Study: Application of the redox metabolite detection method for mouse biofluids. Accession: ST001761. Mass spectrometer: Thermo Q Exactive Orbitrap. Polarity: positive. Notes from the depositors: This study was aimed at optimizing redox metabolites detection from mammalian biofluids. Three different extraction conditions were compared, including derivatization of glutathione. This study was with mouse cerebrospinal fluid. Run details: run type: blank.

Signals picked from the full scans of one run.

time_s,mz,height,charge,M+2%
248,145.170,3.9e4,-,-
249,380.337,6.2e4,-,-
249,155.154,5.4e4,-,-
249,137.082,5.2e4,-,-
249,339.620,4.9e4,-,-
249,160.097,4.8e4,-,-
249,421.321,4.8e4,-,-
249,118.068,3.8e4,-,-
249,300.201,3.3e4,-,-
251,270.315,5.2e4,-,-
251,629.553,5.1e4,-,-
251,472.339,4.9e4,-,-
251,197.140,4.8e4,-,-
251,417.376,4.4e4,-,-
252,862.783,4.3e4,-,-
252,574.494,4.3e4,-,-
252,355.116,4.2e4,-,-
252,278.269,3.9e4,-,-
252,131.086,3.9e4,-,-
252,289.273,3.0e4,-,-
254,136.112,4.4e4,-,-
254,332.999,4.2e4,-,-
254,354.124,4.1e4,-,-
254,186.149,4.0e4,-,-
254,405.300,3.8e4,-,-
254,173.154,3.6e4,-,-
255,834.752,4.6e4,-,-
255,710.627,4.5e4,-,-
255,305.251,4.1e4,-,-
255,228.123,4.0e4,-,-
255,901.802,4.0e4,-,-
255,247.227,3.8e4,-,-
255,159.065,3.7e4,-,-
255,289.176,3.5e4,-,-
255,556.441,3.4e4,-,-
257,449.294,4.3e4,-,-
258,171.121,6.6e4,-,-
258,159.100,3.8e4,-,-
258,929.832,3.8e4,-,-
258,185.154,3.6e4,-,-
